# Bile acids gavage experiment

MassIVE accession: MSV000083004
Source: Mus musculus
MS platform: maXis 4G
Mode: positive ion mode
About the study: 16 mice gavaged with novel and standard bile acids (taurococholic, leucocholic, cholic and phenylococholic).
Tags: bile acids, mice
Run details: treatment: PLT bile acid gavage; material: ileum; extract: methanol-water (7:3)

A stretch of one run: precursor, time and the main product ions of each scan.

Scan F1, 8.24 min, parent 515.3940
major (> 25 %): 350.2568 387.2432 331.2160 350.7598 231.1403 313.2740
minor (≤ 25 %): 223.0494 405.2546 388.2437 351.2585 475.3088 212.1323 332.2166 313.1996

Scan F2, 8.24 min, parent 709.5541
major (> 25 %): 353.2646 379.2798 377.2645
minor (≤ 25 %): 354.2675 380.2838 378.2680 381.2859

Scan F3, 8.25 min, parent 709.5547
major (> 25 %): 353.2644 379.2801
minor (≤ 25 %): 354.2681 380.2832 377.2650 378.2678 355.2702 381.2852

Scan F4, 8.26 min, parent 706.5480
major (> 25 %): 353.2638 379.2795
minor (≤ 25 %): 380.2828 354.2673 377.2633 349.2090 184.0747 378.2669

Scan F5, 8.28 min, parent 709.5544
major (> 25 %): 353.2642 379.2796
minor (≤ 25 %): 354.2679 380.2830 377.2643 381.2861 355.2701

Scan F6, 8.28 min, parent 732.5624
major (> 25 %): 379.2801
minor (≤ 25 %): 380.2834 377.2642 376.2727 378.2678

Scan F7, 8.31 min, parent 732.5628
major (> 25 %): 379.2798 377.2643
minor (≤ 25 %): 380.2832 378.2682

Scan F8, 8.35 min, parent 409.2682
major (> 25 %): 113.0059 169.0285 105.0757
minor (≤ 25 %): 133.1043 119.0873 297.2541 175.1507 203.1843 135.1205 95.0893 93.0734 121.1030 170.0299 315.2726

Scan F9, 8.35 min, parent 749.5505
major (> 25 %): 393.2589 184.0741 379.2801
minor (≤ 25 %): 394.2617 339.2924 325.2058 380.2767 395.2623 184.0507 393.2007 377.2938 340.2869 377.2629 391.2771

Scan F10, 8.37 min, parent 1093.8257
major (> 25 %): 737.5380 738.5390
minor (≤ 25 %): 265.2534 739.5435 399.2566 339.2891 357.3008 473.2912 740.5475 247.2445 400.2616 474.2950 303.2730 266.2525

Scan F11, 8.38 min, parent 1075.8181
major (> 25 %): 737.5352 339.2872 1075.8191 738.5399 265.2538 811.5717 794.5674 529.3207 812.5807 455.2815 793.5622 399.2516 739.5267
minor (≤ 25 %): 473.2838

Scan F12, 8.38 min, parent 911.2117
major (> 25 %): 554.4175 376.2718 554.9208 376.7748 555.4208
minor (≤ 25 %): 555.9166 377.2731 377.7692 556.4216 396.7853 357.2956 378.2625 553.4196

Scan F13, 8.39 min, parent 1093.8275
major (> 25 %): 737.5344 738.5400
minor (≤ 25 %): 739.5424 265.2517 339.2857 399.2552 473.2898 247.2406 357.2957 266.2517 400.2547 740.5457 417.2660

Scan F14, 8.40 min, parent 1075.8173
major (> 25 %): 737.5390 339.2896 1075.8228 793.5612 265.2482 811.5768 473.2928 738.5424 529.3165 455.2748 812.5743 794.5676
minor (≤ 25 %): 530.3200 135.0139

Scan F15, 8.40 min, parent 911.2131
major (> 25 %): 554.4193 554.9207 376.2720 376.7731 555.4230
minor (≤ 25 %): 377.2768 555.9243 556.4326 396.7816 553.2510 375.2654 554.3614 378.2644 553.3942

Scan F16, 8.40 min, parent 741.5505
major (> 25 %): 380.2838 381.2862 379.2801
minor (≤ 25 %): 382.2895 738.5381 413.2170 265.2504 739.5407 383.2934 135.0139

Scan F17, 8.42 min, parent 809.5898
major (> 25 %): 184.0739 169.0266 341.3025
minor (≤ 25 %): 435.2875 456.3098 457.2682 342.3083 453.2411 185.0760 451.3062 436.2831 379.2756 146.9854 450.2934

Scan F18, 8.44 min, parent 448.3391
major (> 25 %): 136.0799 165.0556
minor (≤ 25 %): 182.0843 123.0491 119.0542 379.2757 147.0492 137.0806 119.0884 120.0560 166.0589 183.0877 97.1018 91.0650

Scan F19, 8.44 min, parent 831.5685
major (> 25 %): 475.2786 476.2778
minor (≤ 25 %): 184.0754 471.3203 477.2813 470.3222 207.9971 472.3309 341.2905 134.9845 473.2714 479.2544 649.5167 167.1412

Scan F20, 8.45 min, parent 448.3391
major (> 25 %): 136.0784 165.0565
minor (≤ 25 %): 182.0808 123.0472 147.0468 119.0536 137.0812 91.0599 166.0594 124.0520 107.0529 90.0610 98.9855 327.2307

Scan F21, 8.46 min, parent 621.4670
major (> 25 %): 621.4677 337.2330
minor (≤ 25 %): 338.2359 307.2237 151.1495 477.9857 540.0063 279.2281 562.4489 415.9697 133.0994 177.0556 95.0903 137.0585

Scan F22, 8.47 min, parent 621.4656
major (> 25 %): 621.4669 337.2326
minor (≤ 25 %): 338.2365 307.2238 308.2259 540.0069 339.2395

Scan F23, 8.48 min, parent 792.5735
major (> 25 %): 436.2833 184.0736 339.2899 437.2848
minor (≤ 25 %): 439.3027 379.2813 438.2876 169.0255 437.2365 113.0037 340.2935 185.0738 341.3071 605.5499

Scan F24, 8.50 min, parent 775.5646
major (> 25 %): 419.2752 420.2776
minor (≤ 25 %): 379.2807 421.2780 184.0757 380.2832

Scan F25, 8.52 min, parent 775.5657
major (> 25 %): 419.2751
minor (≤ 25 %): 420.2781 379.2790 421.2824 184.0739 380.2837

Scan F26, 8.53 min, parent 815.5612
major (> 25 %): 184.0745 419.2746
minor (≤ 25 %): 420.2783 185.0750 457.2746 459.2818 169.0283 431.2564 629.5504 461.1825 421.2838 458.2756

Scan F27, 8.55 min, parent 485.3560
major (> 25 %): 485.3580
minor (≤ 25 %): 375.1649 341.3070 419.2762 198.0784 190.9829 191.1841 319.1064 185.1732 95.0920 115.0815 123.0775 337.2625 167.0704

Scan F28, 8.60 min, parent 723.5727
major (> 25 %): 379.2798 184.0747 367.2821
minor (≤ 25 %): 380.2840 368.2855 377.2632 367.1743 185.0826 378.2635 381.2902

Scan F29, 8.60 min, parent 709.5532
major (> 25 %): 379.2817 351.2276 353.2689
minor (≤ 25 %): 352.2248 380.2806 355.2789 184.0706 354.2695 377.2618 381.2839 353.1559 350.2659 528.4700 401.2318

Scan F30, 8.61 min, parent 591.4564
major (> 25 %): 591.4580 321.2394
minor (≤ 25 %): 293.2085 294.2112 322.2406 184.0782 104.1103 509.2753 153.0555 137.0471 253.1443 588.4190 210.1671 351.2223

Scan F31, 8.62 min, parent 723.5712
major (> 25 %): 184.0748 379.2820 367.2796
minor (≤ 25 %): 380.2836 377.2624 368.2794 369.1515 185.0772 123.0460 381.2882 193.0766 405.3025 186.0740 309.1322

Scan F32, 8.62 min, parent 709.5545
major (> 25 %): 379.2805 353.2650 351.2259 380.2851
minor (≤ 25 %): 401.2368 402.2481 354.2707 184.0761 377.2575 351.1918 352.2317 177.0870 123.0436 350.2105

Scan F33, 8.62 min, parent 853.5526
major (> 25 %): 497.2586
minor (≤ 25 %): 169.0265 184.0744 498.2569 404.3098 166.0816 120.0824 405.2504 341.3035 475.2697 281.1327 510.2882 240.9191 411.2250

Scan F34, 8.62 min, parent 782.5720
major (> 25 %): 184.0742 426.2963
minor (≤ 25 %): 427.2953 379.2799 401.2502 465.3171 185.0772 782.5661 146.9847 380.2830 377.2659 191.1237

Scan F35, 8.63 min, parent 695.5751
major (> 25 %): 379.2786 339.2850
minor (≤ 25 %): 340.2896 380.2846 377.2660 381.2894 341.2919 337.2720

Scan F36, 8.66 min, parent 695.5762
major (> 25 %): 379.2797 339.2856
minor (≤ 25 %): 380.2831 340.2906 377.2649 337.2687 341.2919 381.2908 335.2546 378.2690 309.2751

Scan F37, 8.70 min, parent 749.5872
major (> 25 %): 393.2939 379.2811 184.0752
minor (≤ 25 %): 380.2855 394.2920 377.2612 378.2564 381.2893 392.2970 395.3147 145.1260 185.0781 325.2049 393.1872

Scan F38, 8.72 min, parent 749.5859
major (> 25 %): 393.2956 379.2797 394.2988
minor (≤ 25 %): 380.2820 377.2643 395.3005 184.0740 378.2693

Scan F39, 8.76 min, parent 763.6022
major (> 25 %): 184.0745 393.2952 394.2986
minor (≤ 25 %): 185.0798 511.2750 405.3015 395.3049 760.5878 406.3064

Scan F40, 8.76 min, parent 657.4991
major (> 25 %): 301.2102
minor (≤ 25 %): 302.2140 379.2775 327.2228 401.2638

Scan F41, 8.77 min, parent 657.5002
major (> 25 %): 301.2102
minor (≤ 25 %): 302.2137 379.2837 377.2422 401.2648 380.2812 327.2284

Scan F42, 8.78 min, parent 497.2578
major (> 25 %): 497.2583 465.2329 156.9653 184.0737 466.2417
minor (≤ 25 %): 495.3094 212.9886 124.9412 104.1101 283.1168 329.2396 325.1638 231.0049 393.2899

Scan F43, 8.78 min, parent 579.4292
major (> 25 %): 301.2099
minor (≤ 25 %): 184.0757 302.2120 325.2093 104.1132 326.2169 185.0780 235.1312 375.1743

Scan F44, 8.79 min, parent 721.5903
major (> 25 %): 365.3014 379.2808
minor (≤ 25 %): 366.3043 377.2420 380.2830 363.2861 184.0750 378.2471 367.3059

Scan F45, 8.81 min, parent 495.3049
major (> 25 %): 495.3073 184.0750 465.2371
minor (≤ 25 %): 145.0857 156.9646 212.9932 466.2445 121.0601 124.9392 109.1069 165.1619 86.1061 205.0564 265.1831

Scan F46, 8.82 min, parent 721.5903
major (> 25 %): 365.3002 379.2803
minor (≤ 25 %): 366.3028 184.0744 380.2817 363.2862 377.2627 381.2891 393.2985 367.3070 377.2396

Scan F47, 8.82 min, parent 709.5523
major (> 25 %): 379.2808 353.2644
minor (≤ 25 %): 365.3011 380.2860 354.2679 381.2939 377.2401 366.3039 349.2131 351.2206 351.2433 301.2094 378.2653 146.9836

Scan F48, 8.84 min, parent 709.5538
major (> 25 %): 379.2794 353.2662
minor (≤ 25 %): 381.2937 380.2847 354.2679 351.2301 377.2497 365.3007 355.2668 349.2073 327.2290 184.0806 352.2500 382.2982

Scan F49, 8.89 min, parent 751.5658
major (> 25 %): 395.2747 379.2797
minor (≤ 25 %): 380.2834 396.2776 393.2937 421.2925 184.0735 377.2607 381.2906 394.3044 749.5208 327.2299 397.2818 185.0784

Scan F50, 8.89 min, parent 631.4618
major (> 25 %): 327.2259
minor (≤ 25 %): 328.2292 569.3546 631.4589 349.2042 104.1113 570.3569 629.4824 629.3408 628.4598 571.3569 329.2433 351.2206 305.2121

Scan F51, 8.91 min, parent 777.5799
major (> 25 %): 421.2902
minor (≤ 25 %): 422.2952 379.2789 184.0744 497.2582 377.2645 423.2948 380.2789

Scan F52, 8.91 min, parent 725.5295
major (> 25 %): 327.2242 365.3037
minor (≤ 25 %): 421.2900 395.2775 328.2284 366.2956 184.0755 379.2793 380.2833 325.2081 422.2943 666.4795 396.2838 542.4861

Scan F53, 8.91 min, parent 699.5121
major (> 25 %): 327.2261 184.0734
minor (≤ 25 %): 328.2265 395.2820 421.2905 341.1532 135.1197 302.2143 147.1030 340.2988 697.3588 301.2124 396.2658 133.0869

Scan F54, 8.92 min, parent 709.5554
major (> 25 %): 379.2802 353.2642
minor (≤ 25 %): 380.2827 327.2257 381.2917 354.2680 184.0733 382.2997 351.2175 396.2790 133.0868 707.5400 351.2594 349.2643

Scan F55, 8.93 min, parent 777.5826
major (> 25 %): 421.2897
minor (≤ 25 %): 422.2976 379.2782 184.0752 380.2828 497.2545 381.2915 395.2775 423.2922 327.2231

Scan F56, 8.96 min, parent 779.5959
major (> 25 %): 421.2904 422.2936
minor (≤ 25 %): 381.2958 184.0750 423.2969 379.2772 382.3002

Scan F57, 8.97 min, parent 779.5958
major (> 25 %): 421.2910
minor (≤ 25 %): 422.2950 381.2959 184.0747 423.2990 379.2799 382.3016

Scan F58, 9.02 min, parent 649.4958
major (> 25 %): 649.4977 647.4832 337.2358
minor (≤ 25 %): 335.2507 158.9644 646.4691 349.2333 337.1945 338.2338 507.2903 338.2107 399.2014 91.0611 195.1237

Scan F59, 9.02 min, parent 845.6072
major (> 25 %): 447.3058
minor (≤ 25 %): 421.2932 448.3100 422.2958 449.3139 184.0719

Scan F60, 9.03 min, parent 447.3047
major (> 25 %): 447.3051
minor (≤ 25 %): 145.0927 221.1510 123.0741 93.0732 235.0901 95.0864 105.0731 107.0877 231.1037 189.1737 227.1634 167.0808
